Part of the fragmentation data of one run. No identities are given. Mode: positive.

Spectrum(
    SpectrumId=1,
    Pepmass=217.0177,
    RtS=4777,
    mass_to_charge=[157.0280, 199.1436, 173.0344, 155.0694, 157.9400, 189.1491, 110.9937, 175.0861, 115.0425, 198.1897, 114.0651, 133.0602, 126.0459],
    I=[100, 56, 36, 32, 27, 9, 9, 8, 8, 7, 7, 5, 4]
)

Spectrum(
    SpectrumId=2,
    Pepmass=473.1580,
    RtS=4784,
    mass_to_charge=[417.2193, 195.0362, 237.0833, 361.1573, 104.9923, 103.0754, 116.9681, 296.9418, 399.2005, 320.9690],
    I=[100, 58, 40, 31, 19, 9, 5, 5, 4, 4]
)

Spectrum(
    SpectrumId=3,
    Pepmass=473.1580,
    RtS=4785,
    mass_to_charge=[237.0665, 417.3080, 455.4780, 413.3349, 454.4681, 195.0360, 456.3792, 415.3470, 437.1745, 291.0801, 388.2968, 289.0109, 412.3362],
    I=[100, 88, 29, 14, 13, 12, 10, 9, 5, 5, 5, 4, 4]
)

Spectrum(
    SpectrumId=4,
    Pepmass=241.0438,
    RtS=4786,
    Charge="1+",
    mass_to_charge=[139.9975, 181.9793, 181.0241, 182.9920, 163.9976, 139.9687, 163.9687, 180.9950, 182.0086, 158.0081, 199.0348, 140.9814, 181.1704, 177.0087, 165.9657, 162.9847],
    I=[100, 78, 69, 58, 46, 24, 19, 15, 11, 11, 9, 9, 9, 6, 5, 5]
)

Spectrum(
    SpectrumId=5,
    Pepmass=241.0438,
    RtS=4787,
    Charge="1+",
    mass_to_charge=[180.9897, 181.9428, 223.1877, 198.9917, 205.1851, 183.1630, 222.1986],
    I=[100, 42, 28, 8, 8, 7, 7]
)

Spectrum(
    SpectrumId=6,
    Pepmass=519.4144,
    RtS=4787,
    mass_to_charge=[181.0825, 138.0011, 179.0262, 195.0986, 123.1173, 109.1013, 95.0854, 452.8036, 459.2995, 253.1420, 501.2816, 227.1299, 123.0813, 134.8933, 313.1622, 246.0697, 147.0064, 349.3016, 260.2840, 162.1982, 276.7323],
    I=[100, 99, 83, 78, 78, 75, 72, 64, 59, 51, 47, 47, 44, 43, 43, 43, 41, 39, 37, 37, 37]
)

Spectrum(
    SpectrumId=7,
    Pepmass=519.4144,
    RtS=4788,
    mass_to_charge=[501.5005, 459.3166, 461.3008, 502.4540, 483.4265, 445.4169, 435.2113, 477.2665, 460.1381, 437.2648, 475.4082, 431.4580, 283.1727, 419.4929, 417.4631, 434.1046, 333.2541, 491.3801, 253.2841, 281.2932, 503.3194, 405.3535, 457.4501, 462.3735, 425.3239, 355.2427, 413.2606, 255.0875],
    I=[100, 49, 36, 17, 15, 10, 10, 9, 9, 8, 8, 8, 7, 7, 7, 7, 7, 6, 5, 5, 5, 5, 5, 5, 5, 5, 4, 4]
)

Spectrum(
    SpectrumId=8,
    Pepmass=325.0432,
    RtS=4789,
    mass_to_charge=[307.2277, 265.0463, 306.2434, 267.1601, 180.9879, 264.2954, 289.1832, 237.1603, 265.9919, 279.1407, 308.2254, 193.1320, 283.2176, 123.1022, 282.0927, 247.0912, 251.1801, 179.0620, 165.0986, 263.1534, 139.1140, 177.1306, 208.2289, 219.2558],
    I=[100, 42, 35, 23, 19, 13, 12, 11, 11, 10, 8, 7, 7, 7, 6, 6, 5, 5, 5, 5, 4, 4, 4, 4]
)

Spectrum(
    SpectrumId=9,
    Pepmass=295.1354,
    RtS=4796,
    mass_to_charge=[277.2108, 237.1032, 235.1056, 259.2375, 179.0438, 276.2397, 253.2305, 249.2877, 278.2036, 193.0375, 231.2128, 137.0985, 267.2386, 123.0352, 207.0934, 221.1549, 251.2029, 181.1257, 236.1477, 195.2118, 222.1442, 239.1714, 135.1247, 197.1359, 209.0616],
    I=[100, 44, 32, 19, 18, 17, 12, 11, 9, 8, 8, 8, 7, 6, 6, 6, 6, 5, 5, 5, 5, 4, 4, 4, 4]
)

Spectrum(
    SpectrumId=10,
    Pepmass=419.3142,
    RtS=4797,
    mass_to_charge=[360.8393, 419.3094, 149.0234, 318.9692, 359.0460, 401.3079, 95.0853, 359.1886, 361.1728, 179.0285, 361.0090, 186.9953, 386.3149, 304.9277],
    I=[100, 58, 39, 12, 9, 9, 5, 5, 5, 5, 5, 4, 4, 4]
)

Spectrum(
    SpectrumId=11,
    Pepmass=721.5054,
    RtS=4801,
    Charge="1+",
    mass_to_charge=[184.0734, 185.0768, 400.9990, 124.9988, 701.0099],
    I=[100, 7, 5, 5, 4]
)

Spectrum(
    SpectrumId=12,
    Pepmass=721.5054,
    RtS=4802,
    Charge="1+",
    mass_to_charge=[703.6447, 661.4954, 184.0559, 702.8300, 663.5085, 636.3404, 704.4919, 685.7351, 662.3719, 660.7262, 597.7347, 639.4558, 577.6158, 537.5837, 580.4743, 637.3199, 485.1060, 397.4541, 647.5620, 469.2235, 436.9243, 659.6099, 547.5456, 640.3649, 593.5491, 185.0647, 638.6698, 679.6331],
    I=[100, 58, 45, 45, 41, 21, 20, 20, 18, 17, 15, 15, 13, 12, 11, 10, 10, 10, 9, 9, 9, 8, 8, 8, 8, 8, 8, 8]
)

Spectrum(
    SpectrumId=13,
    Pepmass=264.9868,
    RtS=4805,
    mass_to_charge=[222.9770, 264.9872, 223.9784, 221.9931, 207.0036, 224.9797],
    I=[100, 78, 31, 7, 6, 4]
)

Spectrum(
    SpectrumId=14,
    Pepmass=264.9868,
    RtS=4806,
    mass_to_charge=[247.1885, 205.0706, 246.2795, 206.9507, 181.1490, 204.1697, 177.1308, 149.0842, 219.1032, 105.0120, 191.1095, 222.1307, 237.2590, 122.9326, 81.0783, 167.1143, 229.2630, 151.1825, 125.0576, 248.1998, 223.1874, 220.2007, 153.1494, 200.1228, 135.1678, 109.1339],
    I=[100, 34, 28, 27, 16, 12, 12, 12, 11, 10, 8, 8, 7, 6, 6, 6, 6, 5, 5, 5, 5, 5, 5, 5, 5, 5]
)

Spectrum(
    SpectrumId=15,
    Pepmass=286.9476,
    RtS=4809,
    mass_to_charge=[104.9552, 269.1301, 229.0009, 268.1707, 227.1226, 245.0121, 244.0430, 205.0396, 226.1138, 228.0576, 213.1089, 224.8543],
    I=[100, 35, 17, 16, 14, 9, 9, 8, 8, 6, 6, 5]
)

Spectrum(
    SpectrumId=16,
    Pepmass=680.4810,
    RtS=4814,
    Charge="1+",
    mass_to_charge=[662.6694, 663.6129, 624.4677, 661.9280, 622.4535, 620.4534, 623.2933, 595.3580, 645.6517, 603.6194, 621.3403, 451.3151, 606.5360, 625.2213, 551.4216, 569.4308, 644.7313, 596.1895, 634.7097, 537.5121, 617.6100, 524.1475, 540.7519, 609.3740, 567.6245, 297.2023, 635.5923, 598.5123],
    I=[100, 42, 42, 40, 35, 33, 26, 21, 18, 13, 11, 10, 10, 9, 8, 8, 8, 8, 7, 7, 7, 7, 7, 6, 6, 6, 6, 6]
)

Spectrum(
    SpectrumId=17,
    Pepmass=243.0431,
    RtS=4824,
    mass_to_charge=[182.9763, 183.9299, 201.0326, 225.0974, 182.0376, 200.0290],
    I=[100, 25, 11, 8, 7, 5]
)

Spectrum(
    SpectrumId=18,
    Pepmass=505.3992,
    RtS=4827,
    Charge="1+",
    mass_to_charge=[487.3992, 497.0019, 445.1483, 447.3254, 488.3681, 469.4796, 459.3964, 423.2115, 417.4606, 463.3710, 462.5605, 461.4835, 421.2520, 448.2716, 427.2460, 400.2216, 361.1440],
    I=[100, 24, 23, 22, 21, 11, 7, 7, 7, 6, 6, 6, 6, 5, 4, 4, 4]
)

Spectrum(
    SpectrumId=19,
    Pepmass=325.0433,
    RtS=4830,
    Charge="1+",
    mass_to_charge=[224.9792, 266.9874, 223.9948, 233.0363, 98.9840, 153.0700, 266.0060, 251.0473, 267.0119, 249.9745, 229.1015, 215.0255, 141.9961, 267.9932, 228.0939, 171.0804],
    I=[100, 92, 33, 31, 21, 19, 15, 15, 14, 12, 9, 7, 6, 6, 5, 5]
)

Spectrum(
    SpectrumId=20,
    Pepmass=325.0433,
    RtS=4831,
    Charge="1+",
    mass_to_charge=[267.0948, 309.2275, 251.0030, 308.2559, 253.1939, 310.2375, 197.0970, 291.2222, 133.0380, 269.1082, 266.1323, 285.2078, 183.1139, 268.1903, 137.0786, 239.0495, 245.0938, 123.0845, 271.2973, 283.1477, 227.2761, 175.0503, 177.0775, 281.2198, 295.3138, 298.3351, 164.0086, 94.9878],
    I=[100, 68, 44, 22, 21, 20, 17, 15, 15, 15, 12, 12, 11, 11, 10, 9, 9, 8, 8, 8, 7, 7, 6, 6, 5, 5, 5, 4]
)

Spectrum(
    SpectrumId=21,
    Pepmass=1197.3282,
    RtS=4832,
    mass_to_charge=[1179.3691, 1180.3271, 1137.3253, 1112.4235, 1153.4622, 1013.8240, 1113.4220, 1137.9919, 1115.4016, 999.4044, 1155.8846, 1024.0457, 697.8505, 1136.1116, 1187.9612, 1163.4525, 564.4418, 1107.2080, 1181.0150, 1068.4344, 1095.5389, 1133.0775, 731.5583, 1102.2084, 1011.6907, 917.2076, 969.9359, 1116.3965],
    I=[100, 76, 46, 36, 29, 28, 24, 24, 21, 19, 18, 18, 17, 17, 16, 15, 14, 14, 13, 13, 13, 12, 12, 12, 12, 12, 11, 11]
)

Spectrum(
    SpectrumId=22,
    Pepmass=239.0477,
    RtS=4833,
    mass_to_charge=[196.0399, 179.0272, 195.0364, 116.9681, 138.0007, 197.0406, 180.9953, 162.0008, 117.9714, 180.0114, 182.1543, 134.9788],
    I=[100, 59, 46, 37, 34, 28, 24, 18, 15, 5, 5, 4]
)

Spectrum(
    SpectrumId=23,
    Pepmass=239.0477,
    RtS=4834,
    mass_to_charge=[196.0203, 178.9948, 195.0439, 197.0527, 221.1933, 178.2129, 181.1285, 222.1927, 182.1475],
    I=[100, 80, 50, 22, 19, 5, 5, 4, 4]
)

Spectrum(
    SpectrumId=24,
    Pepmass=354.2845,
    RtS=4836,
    mass_to_charge=[103.0041, 175.0947, 337.2861, 336.3212],
    I=[100, 49, 24, 22]
)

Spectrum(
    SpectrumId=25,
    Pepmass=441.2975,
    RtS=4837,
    mass_to_charge=[423.2997, 381.1151, 383.2617, 315.2364, 424.3747, 367.1897, 259.0892, 359.0994, 353.2974, 311.2288, 382.1765, 397.3546, 309.2067, 356.0425, 283.2225, 399.3702, 253.1898, 301.2584, 385.2049, 257.0970, 357.1421, 384.1792, 251.1971, 211.1277, 281.2259, 267.1193, 185.0762, 237.2053],
    I=[100, 65, 34, 33, 28, 23, 22, 22, 18, 14, 13, 12, 12, 11, 11, 10, 9, 9, 8, 8, 8, 7, 7, 6, 6, 6, 6, 6]
)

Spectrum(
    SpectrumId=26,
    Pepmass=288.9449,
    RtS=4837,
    mass_to_charge=[104.9922, 106.0862, 172.9718, 227.2010, 174.9146, 229.0338],
    I=[100, 38, 23, 18, 13, 6]
)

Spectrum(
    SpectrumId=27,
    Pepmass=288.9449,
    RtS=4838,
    mass_to_charge=[106.0214, 104.9429, 271.2701, 227.1951, 229.0614, 88.0390, 270.3346, 246.8846, 231.0908, 107.0270, 253.0508, 228.2725, 245.0473, 243.1505, 272.2152, 207.0566, 261.2947, 219.2203, 260.2610],
    I=[100, 61, 40, 28, 20, 15, 14, 13, 13, 10, 10, 10, 8, 8, 7, 5, 5, 4, 4]
)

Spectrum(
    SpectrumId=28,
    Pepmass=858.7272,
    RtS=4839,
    mass_to_charge=[183.9976, 840.7971, 841.8670, 798.7910, 773.7839, 801.0992, 575.1754, 799.6799, 602.5953, 573.3278, 601.6909, 574.3685, 797.3034, 673.7516, 774.5732, 822.8865, 580.6257, 776.4926, 552.6790, 717.8340, 769.7862, 828.4990, 620.3834, 815.9333, 576.4915, 504.3392, 771.5624, 603.5414],
    I=[100, 39, 38, 36, 35, 28, 23, 19, 17, 16, 11, 9, 9, 8, 8, 7, 7, 7, 7, 6, 6, 6, 6, 6, 6, 5, 5, 5]
)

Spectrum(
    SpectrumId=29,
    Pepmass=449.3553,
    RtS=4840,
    mass_to_charge=[449.3596, 179.0271, 137.9998, 391.2287, 104.9917, 150.0264, 149.0233, 224.9803, 266.9843, 97.1011, 389.2354, 162.0008, 345.1867, 116.0032, 163.1507, 214.2517, 377.2036],
    I=[100, 24, 6, 5, 5, 4, 4, 4, 4, 3, 3, 3, 2, 2, 2, 2, 2]
)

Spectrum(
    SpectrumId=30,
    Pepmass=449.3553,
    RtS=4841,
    mass_to_charge=[431.4196, 389.2563, 141.0775, 291.2910, 391.2605, 290.1912, 142.1036, 432.3826, 289.0687, 308.1709, 85.1023, 309.3080, 403.4587, 407.3915, 99.0825, 179.0659, 405.3561, 413.3747, 421.4441, 361.4059, 375.4314, 149.0775, 307.2236, 100.1327, 364.1969, 408.2961, 390.3633, 349.2227],
    I=[100, 40, 35, 30, 29, 28, 25, 24, 18, 15, 14, 13, 12, 11, 10, 9, 8, 8, 7, 6, 6, 6, 6, 6, 5, 5, 5, 4]
)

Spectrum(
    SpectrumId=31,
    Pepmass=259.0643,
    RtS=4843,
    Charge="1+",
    mass_to_charge=[216.9597, 241.1952, 156.9897, 240.2271, 242.1844, 199.1943, 198.2188, 177.1120, 139.0959, 215.1330, 185.1068, 217.8016, 135.1323, 203.1621, 181.9376, 231.1278, 163.1281, 123.0912, 202.0359, 125.0373, 227.1796, 137.0535, 213.1103, 161.1609, 94.8902, 189.1287, 132.9771, 228.1994],
    I=[100, 91, 72, 48, 34, 34, 26, 21, 19, 17, 15, 14, 14, 11, 11, 11, 10, 10, 9, 8, 8, 7, 6, 6, 5, 5, 5, 5]
)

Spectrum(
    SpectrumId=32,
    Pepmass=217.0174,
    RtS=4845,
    mass_to_charge=[157.0332, 199.1328, 173.0529, 175.1774, 155.1448, 157.9454, 181.0545, 114.0944, 176.0397, 198.1708, 147.0466, 188.0778],
    I=[100, 34, 21, 15, 12, 12, 11, 10, 8, 8, 6, 6]
)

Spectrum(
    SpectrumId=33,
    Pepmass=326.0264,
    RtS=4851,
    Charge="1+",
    mass_to_charge=[308.2495, 265.9937, 307.2765, 267.0243, 309.1687, 265.1075, 268.1975, 180.9794, 251.2087, 283.1660, 289.2618, 279.2282, 263.2037, 284.1152, 280.1492, 182.1403, 241.0868, 223.1388, 290.2070, 183.0955, 291.2853, 164.0858, 191.1603, 237.1939, 233.1800, 281.0464, 238.1928, 211.1802],
    I=[100, 91, 82, 44, 35, 27, 21, 21, 17, 13, 13, 13, 12, 12, 10, 10, 9, 9, 9, 9, 9, 8, 8, 8, 7, 7, 7, 6]
)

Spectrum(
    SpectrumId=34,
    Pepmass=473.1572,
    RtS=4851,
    mass_to_charge=[417.2195, 195.0363, 237.0836, 361.1574, 104.9924, 103.0752, 116.9675, 305.0927, 296.9433],
    I=[100, 63, 40, 36, 21, 12, 6, 5, 5]
)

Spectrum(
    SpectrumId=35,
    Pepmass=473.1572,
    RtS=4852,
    mass_to_charge=[237.0849, 417.2940, 455.3760, 413.1704, 415.1715, 454.4628, 195.0052, 456.3773, 437.4595, 287.0820, 391.1831, 388.1798, 361.0358],
    I=[100, 67, 25, 21, 17, 12, 9, 7, 6, 5, 5, 5, 5]
)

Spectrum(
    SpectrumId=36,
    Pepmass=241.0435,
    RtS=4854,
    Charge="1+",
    mass_to_charge=[180.9777, 181.9470, 223.1469, 183.1133, 205.2579, 222.2405, 199.0307, 195.2266, 180.0300],
    I=[100, 43, 34, 9, 9, 9, 5, 4, 4]
)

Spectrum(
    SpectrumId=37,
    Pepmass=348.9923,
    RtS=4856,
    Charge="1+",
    mass_to_charge=[331.3886, 289.2230, 330.2459, 291.2602, 267.0333, 307.1513, 290.2536, 288.1106, 313.3429, 179.1455, 332.3540, 308.1319, 321.2669, 149.0403, 286.0491, 83.0994, 305.2305, 263.1657, 233.1004, 125.0950, 207.2044, 225.0666, 314.9253, 257.2282, 191.1422, 346.3497, 107.0284],
    I=[100, 24, 20, 20, 20, 19, 11, 10, 8, 8, 8, 7, 7, 6, 6, 6, 6, 5, 5, 4, 4, 4, 4, 4, 4, 4, 4]
)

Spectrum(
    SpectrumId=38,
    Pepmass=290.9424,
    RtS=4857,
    mass_to_charge=[104.9922, 174.9716, 176.9145, 231.0344, 173.9733, 146.9399, 175.9155],
    I=[100, 46, 28, 17, 6, 6, 5]
)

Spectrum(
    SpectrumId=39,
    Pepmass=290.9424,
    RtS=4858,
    mass_to_charge=[273.1929, 231.0909, 104.9341, 272.2583, 230.1024, 274.0658, 227.1017, 233.1868, 247.2335, 248.0862, 151.0599, 178.9698, 249.1936, 255.2121, 209.1046, 163.1705, 169.0596, 123.0567, 263.2411, 217.2261, 245.8971, 245.2144, 162.2041, 205.9891, 191.1358, 203.2293, 147.1287, 107.0240],
    I=[100, 80, 53, 38, 28, 24, 22, 18, 13, 12, 12, 12, 10, 10, 9, 9, 9, 8, 8, 7, 7, 7, 7, 6, 5, 5, 5, 5]
)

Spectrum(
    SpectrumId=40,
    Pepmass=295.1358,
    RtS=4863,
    mass_to_charge=[277.2373, 237.0615, 235.1205, 278.2082, 253.1841, 178.9983, 221.1215, 276.2866, 267.2542, 234.1784, 249.2117, 207.2099, 193.1742, 238.1965],
    I=[100, 46, 30, 14, 12, 12, 8, 7, 6, 5, 5, 5, 4, 4]
)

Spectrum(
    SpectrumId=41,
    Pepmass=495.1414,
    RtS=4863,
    mass_to_charge=[259.0653, 439.2038, 383.1410],
    I=[100, 49, 14]
)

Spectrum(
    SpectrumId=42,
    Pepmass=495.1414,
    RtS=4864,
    mass_to_charge=[259.0263, 439.2356, 477.3907, 435.2991, 476.4568, 383.1790, 437.4470, 413.2974, 478.4052],
    I=[100, 96, 26, 13, 10, 7, 6, 6, 5]
)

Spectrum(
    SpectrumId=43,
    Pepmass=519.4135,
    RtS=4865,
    mass_to_charge=[501.4655, 459.2131, 461.3188, 502.4619, 445.2509, 483.4348, 431.4684, 435.1396, 457.4110, 437.2104, 477.2808, 313.2279, 255.2805, 221.2404, 361.0752, 195.0109, 235.1574, 447.6516, 451.5107, 401.4767, 503.5053, 263.1290, 484.3655],
    I=[100, 39, 22, 14, 10, 9, 9, 9, 9, 7, 6, 6, 6, 5, 5, 4, 4, 4, 4, 4, 4, 4, 4]
)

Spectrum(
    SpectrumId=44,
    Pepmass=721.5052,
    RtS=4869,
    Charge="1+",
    mass_to_charge=[184.0733, 185.0774, 569.1180, 545.1138, 362.2008],
    I=[100, 11, 5, 4, 4]
)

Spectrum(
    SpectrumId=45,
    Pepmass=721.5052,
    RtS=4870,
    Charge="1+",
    mass_to_charge=[703.7303, 661.6028, 704.6309, 183.9705, 702.7823, 662.8425, 663.6826, 636.6264, 685.8188, 660.8571, 639.5442, 647.5996, 705.4238, 677.4933, 659.7108, 597.5248, 465.3406, 527.4377, 609.9521, 659.0179, 580.8584, 558.7197, 679.7428, 637.3967, 469.4641, 397.4138, 605.6838, 551.4246],
    I=[100, 68, 44, 40, 39, 30, 29, 26, 26, 22, 15, 15, 15, 14, 13, 12, 12, 11, 11, 11, 11, 9, 9, 9, 8, 8, 8, 8]
)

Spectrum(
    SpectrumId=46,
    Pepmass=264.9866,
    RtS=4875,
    mass_to_charge=[222.9769, 264.9871, 223.9784, 221.9928, 224.9791, 207.0034],
    I=[100, 78, 32, 8, 5, 4]
)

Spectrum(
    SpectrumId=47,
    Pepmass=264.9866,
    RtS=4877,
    mass_to_charge=[247.2693, 246.2921, 205.0679, 219.2534, 207.1077, 177.2215, 222.2026, 181.0813, 223.1187, 229.2293, 123.0374, 105.0273, 137.1187, 191.1849, 204.1797, 206.1401, 221.0361, 164.8200, 151.0907, 193.1719, 183.0585, 80.9874, 209.1277, 248.1149, 141.1217, 203.2047],
    I=[100, 30, 29, 17, 16, 14, 12, 11, 10, 10, 9, 9, 8, 8, 8, 7, 5, 5, 5, 5, 5, 5, 4, 4, 4, 4]
)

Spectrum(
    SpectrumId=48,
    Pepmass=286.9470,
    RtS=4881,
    mass_to_charge=[104.9110, 269.1929, 228.9696, 268.1208, 205.0066, 270.2145, 227.0382, 241.1543, 245.1443, 176.8949, 228.0042, 226.2744, 244.2992],
    I=[100, 31, 21, 19, 12, 10, 10, 7, 6, 6, 5, 5, 5]
)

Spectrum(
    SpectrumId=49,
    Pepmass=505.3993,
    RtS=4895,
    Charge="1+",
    mass_to_charge=[487.5221, 445.2716, 447.2793, 497.0141, 423.1746, 488.4018, 469.5394, 486.5173, 496.2445, 459.5515, 417.4290, 442.8322, 427.3296, 446.3651, 443.6833, 461.3425, 431.4955, 341.2142, 463.4792, 420.3683, 404.9852, 424.0266, 421.2685, 411.3497],
    I=[100, 41, 35, 28, 22, 19, 13, 13, 9, 8, 7, 7, 7, 7, 6, 6, 5, 5, 5, 5, 4, 4, 4, 4]
)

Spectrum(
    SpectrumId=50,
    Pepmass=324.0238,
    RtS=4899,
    mass_to_charge=[306.2630, 305.2675, 264.2018, 265.1542, 263.1226, 179.0233, 307.2148, 281.2267, 239.2635, 235.2037, 295.3628, 282.1109, 279.3201, 266.1221, 221.1515, 296.3354, 193.2110, 180.0657, 277.1735, 278.1923, 163.9340, 178.0477, 288.2736, 261.2206, 207.1808, 181.0970, 237.0817, 209.1877],
    I=[100, 84, 47, 36, 33, 32, 23, 19, 18, 16, 15, 14, 13, 13, 11, 11, 9, 9, 9, 8, 8, 7, 7, 7, 6, 6, 6, 6]
)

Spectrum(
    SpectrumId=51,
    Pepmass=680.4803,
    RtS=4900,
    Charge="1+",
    mass_to_charge=[662.5071, 624.3976, 663.4843, 623.1289, 622.4847, 595.3066, 620.5901, 645.6111, 621.5231, 568.2999, 603.4205, 619.9293, 671.3566, 637.6707, 636.5425, 608.4350, 618.6120, 635.3871, 555.5091, 644.8203, 535.6084, 566.4232, 599.1439, 584.4556, 606.4920, 593.2021, 643.9944, 605.5840],
    I=[100, 47, 41, 27, 25, 24, 17, 11, 11, 9, 8, 8, 8, 7, 7, 6, 6, 6, 5, 5, 5, 5, 5, 5, 4, 4, 4, 4]
)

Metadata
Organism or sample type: Homo sapiens
Instrument: LTQ Orbitrap Velos
This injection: treatment: mock infection; method: lipidomics, positive mode; material: Calu-3 2B4 cells; time: 0 hours
Study: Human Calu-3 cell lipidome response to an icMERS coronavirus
